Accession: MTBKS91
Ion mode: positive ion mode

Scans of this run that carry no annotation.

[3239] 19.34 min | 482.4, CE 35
283.1 / 80; 465.1 / 100

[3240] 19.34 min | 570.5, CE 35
177.1 / 3; 265.1 / 2; 283.2 / 3; 327.2 / 2; 353.1 / 1;
371.1 / 100; 541.3 / 3; 542.0 / 2; 548.4 / 2; 553.1 / 30

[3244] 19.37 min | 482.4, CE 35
283.3 / 78; 297.3 / 1; 465.0 / 100

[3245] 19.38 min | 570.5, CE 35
177.1 / 3; 221.1 / 1; 265.1 / 1; 283.3 / 3; 327.3 / 2;
353.2 / 1; 371.2 / 100; 385.2 / 1; 541.5 / 3; 553.1 / 27

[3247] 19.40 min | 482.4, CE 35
177.1 / 1; 283.2 / 79; 451.2 / 1; 465.0 / 100

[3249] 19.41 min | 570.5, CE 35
177.1 / 3; 265.1 / 2; 283.2 / 2; 327.1 / 2; 352.9 / 1;
371.2 / 100; 541.7 / 2; 552.6 / 7; 553.2 / 24

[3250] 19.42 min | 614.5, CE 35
221.1 / 3; 309.1 / 2; 327.2 / 2; 371.2 / 2; 396.9 / 2;
415.3 / 100; 429.3 / 1; 449.5 / 1; 596.5 / 2; 597.2 / 23

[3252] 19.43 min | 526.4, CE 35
177.0 / 2; 221.0 / 1; 239.1 / 1; 283.2 / 1; 327.2 / 100;
341.1 / 1; 508.5 / 6; 509.1 / 47

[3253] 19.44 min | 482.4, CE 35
177.0 / 2; 283.2 / 91; 297.2 / 1; 464.5 / 15; 465.1 / 100

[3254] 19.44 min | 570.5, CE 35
177.1 / 3; 221.1 / 1; 265.1 / 2; 283.3 / 2; 327.2 / 2;
353.0 / 1; 371.2 / 100; 385.1 / 1; 541.5 / 3; 552.4 / 4;
553.1 / 26

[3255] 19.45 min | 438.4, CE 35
239.1 / 27; 407.1 / 1; 421.0 / 100

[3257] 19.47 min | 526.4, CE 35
177.2 / 2; 221.1 / 1; 327.2 / 100; 509.0 / 51

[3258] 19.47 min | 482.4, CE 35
177.1 / 2; 283.3 / 81; 465.0 / 100

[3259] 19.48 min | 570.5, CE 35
177.1 / 2; 221.0 / 2; 264.9 / 1; 283.2 / 2; 327.3 / 1;
353.1 / 1; 371.2 / 100; 385.2 / 1; 541.7 / 4; 553.0 / 32

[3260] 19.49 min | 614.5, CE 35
177.1 / 1; 221.1 / 2; 265.1 / 3; 309.1 / 2; 327.2 / 3;
371.3 / 3; 397.1 / 2; 415.2 / 100; 596.3 / 3; 597.3 / 21

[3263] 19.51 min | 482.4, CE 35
177.1 / 1; 283.2 / 83; 464.4 / 7; 465.1 / 100

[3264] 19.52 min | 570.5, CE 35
177.1 / 2; 221.0 / 1; 265.2 / 2; 283.1 / 3; 327.2 / 2;
353.2 / 1; 371.2 / 100; 541.7 / 3; 553.0 / 32

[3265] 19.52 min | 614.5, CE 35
221.0 / 2; 265.2 / 1; 309.1 / 2; 327.1 / 2; 371.3 / 2;
397.0 / 2; 415.2 / 100; 596.4 / 3; 597.2 / 19

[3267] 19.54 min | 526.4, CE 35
177.1 / 2; 221.0 / 2; 327.2 / 100; 509.1 / 56

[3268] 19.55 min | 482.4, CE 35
177.1 / 1; 283.3 / 91; 464.4 / 12; 465.1 / 100

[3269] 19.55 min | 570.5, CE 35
177.0 / 2; 265.0 / 1; 283.2 / 2; 327.3 / 2; 353.1 / 2;
371.2 / 100; 385.1 / 1; 541.5 / 3; 552.5 / 7; 553.2 / 26

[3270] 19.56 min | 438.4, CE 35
239.2 / 29; 421.0 / 100

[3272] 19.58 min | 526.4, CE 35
177.1 / 2; 221.0 / 2; 239.2 / 1; 327.3 / 100; 341.3 / 1;
509.0 / 50

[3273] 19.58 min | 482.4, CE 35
177.1 / 2; 283.1 / 81; 297.2 / 1; 465.0 / 100

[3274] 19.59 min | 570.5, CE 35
177.0 / 2; 265.0 / 1; 283.2 / 2; 327.3 / 1; 353.1 / 1;
371.2 / 100; 541.6 / 3; 553.0 / 28

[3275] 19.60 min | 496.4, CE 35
177.1 / 2; 283.2 / 96; 297.2 / 3; 450.3 / 1; 478.5 / 11;
479.1 / 100

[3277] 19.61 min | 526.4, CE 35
177.1 / 2; 221.2 / 2; 327.2 / 100; 509.0 / 52

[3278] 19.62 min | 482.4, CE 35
177.2 / 2; 283.2 / 93; 464.6 / 15; 465.2 / 100

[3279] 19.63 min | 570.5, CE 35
177.1 / 2; 265.0 / 2; 283.1 / 2; 327.3 / 2; 353.0 / 1;
371.2 / 100; 385.2 / 1; 541.6 / 4; 553.1 / 30

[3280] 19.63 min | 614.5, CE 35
177.2 / 1; 221.1 / 2; 265.1 / 2; 309.0 / 2; 327.2 / 2;
357.3 / 1; 371.3 / 2; 397.0 / 1; 415.2 / 100; 429.2 / 1;
449.3 / 2; 596.5 / 4; 597.2 / 23

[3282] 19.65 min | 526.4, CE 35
177.1 / 1; 221.2 / 1; 239.2 / 1; 327.2 / 100; 509.0 / 50

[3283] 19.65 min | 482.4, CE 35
177.0 / 2; 283.1 / 77; 465.0 / 100

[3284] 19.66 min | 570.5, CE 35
177.1 / 2; 265.2 / 2; 283.3 / 1; 309.1 / 1; 327.2 / 2;
371.2 / 100; 541.4 / 2; 552.5 / 4; 553.1 / 29

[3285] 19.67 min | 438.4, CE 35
239.2 / 27; 421.0 / 100

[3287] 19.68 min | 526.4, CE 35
177.1 / 2; 221.2 / 2; 239.2 / 1; 309.0 / 1; 327.2 / 100;
341.1 / 1; 508.4 / 6; 509.1 / 50

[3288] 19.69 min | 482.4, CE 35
283.1 / 77; 465.0 / 100

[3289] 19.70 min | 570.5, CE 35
177.1 / 2; 221.1 / 1; 265.1 / 1; 283.2 / 2; 327.3 / 2;
371.2 / 100; 541.3 / 2; 542.2 / 1; 552.6 / 6; 553.2 / 30

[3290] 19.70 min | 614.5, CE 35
221.3 / 2; 265.0 / 2; 283.2 / 1; 309.1 / 3; 327.2 / 4;
371.2 / 3; 397.1 / 1; 415.2 / 100; 429.2 / 1; 597.1 / 24

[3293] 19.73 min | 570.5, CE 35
177.2 / 3; 265.0 / 2; 283.3 / 2; 327.2 / 2; 353.2 / 1;
371.3 / 100; 385.2 / 1; 541.6 / 3; 552.6 / 5; 553.2 / 25

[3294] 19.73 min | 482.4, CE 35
283.2 / 89; 451.0 / 1; 464.4 / 8; 465.1 / 100

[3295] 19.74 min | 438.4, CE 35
239.1 / 27; 407.2 / 1; 421.0 / 100

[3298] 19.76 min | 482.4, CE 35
177.1 / 2; 283.2 / 92; 297.2 / 1; 464.4 / 12; 465.1 / 100

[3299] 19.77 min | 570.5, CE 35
177.1 / 2; 265.2 / 2; 283.2 / 2; 327.2 / 3; 371.2 / 100;
385.3 / 1; 541.5 / 3; 552.6 / 6; 553.2 / 26

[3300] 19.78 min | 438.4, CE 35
239.2 / 28; 421.0 / 100

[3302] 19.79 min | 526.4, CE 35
177.1 / 2; 283.3 / 1; 309.2 / 1; 327.2 / 100; 509.1 / 53

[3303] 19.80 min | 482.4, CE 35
177.0 / 2; 283.2 / 75; 465.1 / 100

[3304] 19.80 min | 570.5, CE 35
177.1 / 3; 221.1 / 1; 265.1 / 2; 283.1 / 2; 327.2 / 2;
353.1 / 1; 371.2 / 100; 385.3 / 1; 541.6 / 4; 552.4 / 3;
553.2 / 26

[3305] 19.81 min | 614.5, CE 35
177.1 / 2; 221.1 / 3; 265.0 / 2; 309.1 / 2; 327.2 / 2;
371.3 / 2; 397.1 / 2; 415.2 / 100; 596.4 / 6; 597.2 / 19

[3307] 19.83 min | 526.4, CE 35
177.1 / 1; 221.1 / 1; 239.2 / 1; 309.0 / 1; 327.1 / 100;
509.0 / 54

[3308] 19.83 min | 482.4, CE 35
177.1 / 1; 283.1 / 80; 297.0 / 1; 465.1 / 100

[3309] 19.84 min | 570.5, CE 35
177.1 / 3; 221.1 / 1; 265.0 / 1; 283.2 / 2; 327.2 / 3;
371.2 / 100; 541.7 / 3; 552.4 / 3; 553.1 / 24

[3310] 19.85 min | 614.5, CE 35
177.1 / 1; 221.1 / 2; 265.0 / 2; 309.1 / 2; 327.3 / 3;
371.3 / 4; 397.1 / 1; 415.1 / 100; 596.7 / 6; 597.3 / 19

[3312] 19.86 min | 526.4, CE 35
177.1 / 2; 221.1 / 2; 239.1 / 1; 327.2 / 100; 509.0 / 53

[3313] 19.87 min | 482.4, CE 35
177.1 / 2; 283.2 / 94; 297.1 / 1; 464.5 / 20; 465.1 / 100

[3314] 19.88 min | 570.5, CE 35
177.1 / 2; 221.1 / 2; 265.2 / 2; 283.2 / 2; 327.3 / 2;
353.2 / 1; 371.3 / 100; 541.5 / 3; 552.5 / 4; 553.1 / 25

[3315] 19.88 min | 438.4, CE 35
239.1 / 29; 407.0 / 2; 421.0 / 100

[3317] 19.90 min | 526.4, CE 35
177.1 / 1; 221.1 / 1; 283.1 / 2; 327.2 / 100; 508.5 / 6;
509.1 / 49

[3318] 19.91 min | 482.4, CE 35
177.1 / 1; 283.2 / 91; 297.0 / 2; 464.4 / 10; 465.1 / 100

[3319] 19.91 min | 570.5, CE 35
177.1 / 2; 221.0 / 1; 265.1 / 1; 283.3 / 2; 327.3 / 2;
353.1 / 1; 371.2 / 100; 385.2 / 1; 541.5 / 4; 553.1 / 28

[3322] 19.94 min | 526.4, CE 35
177.1 / 2; 221.1 / 1; 239.2 / 1; 327.2 / 100; 508.4 / 5;
509.1 / 48

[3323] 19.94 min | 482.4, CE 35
177.1 / 2; 283.2 / 84; 297.0 / 1; 465.0 / 100

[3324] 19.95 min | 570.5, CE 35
177.0 / 2; 221.1 / 2; 265.2 / 1; 283.2 / 2; 327.3 / 2;
353.1 / 2; 371.1 / 100; 385.2 / 1; 541.6 / 3; 552.4 / 3;
553.1 / 28

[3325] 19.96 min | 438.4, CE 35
239.1 / 28; 421.0 / 100

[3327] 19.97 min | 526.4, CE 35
177.1 / 1; 221.0 / 2; 239.2 / 1; 283.1 / 1; 309.1 / 1;
327.3 / 100; 341.2 / 1; 509.0 / 52

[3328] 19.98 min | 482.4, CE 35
283.2 / 80; 465.0 / 100

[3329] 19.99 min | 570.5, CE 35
177.1 / 3; 221.1 / 1; 265.1 / 2; 283.3 / 2; 327.3 / 3;
353.1 / 1; 371.3 / 100; 385.1 / 1; 541.5 / 3; 553.1 / 31

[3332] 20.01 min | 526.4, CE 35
177.2 / 1; 220.9 / 1; 283.1 / 1; 309.1 / 1; 327.1 / 100;
509.0 / 53

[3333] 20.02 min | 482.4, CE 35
177.1 / 1; 283.2 / 83; 465.0 / 100

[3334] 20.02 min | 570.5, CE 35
177.1 / 2; 265.2 / 2; 283.2 / 2; 327.2 / 2; 353.2 / 1;
371.2 / 100; 541.5 / 4; 553.0 / 31

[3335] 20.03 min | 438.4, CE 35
239.1 / 26; 407.2 / 1; 421.0 / 100

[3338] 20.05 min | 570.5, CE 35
177.1 / 2; 220.9 / 2; 265.1 / 1; 283.2 / 1; 327.2 / 2;
353.0 / 1; 371.3 / 100; 385.2 / 1; 541.8 / 2; 552.5 / 4;
553.2 / 26

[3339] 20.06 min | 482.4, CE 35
177.2 / 1; 283.1 / 76; 465.0 / 100

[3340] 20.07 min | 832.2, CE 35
249.0 / 2; 251.0 / 10; 265.0 / 5; 267.0 / 26; 281.1 / 40;
285.1 / 2; 298.8 / 1; 325.2 / 3; 327.1 / 4; 341.1 / 7;
355.1 / 100; 415.1 / 5; 429.1 / 11; 488.8 / 1; 503.0 / 16;
576.7 / 4; 800.1 / 4; 814.7 / 2

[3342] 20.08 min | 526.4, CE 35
177.1 / 1; 220.9 / 1; 327.2 / 100; 509.0 / 54
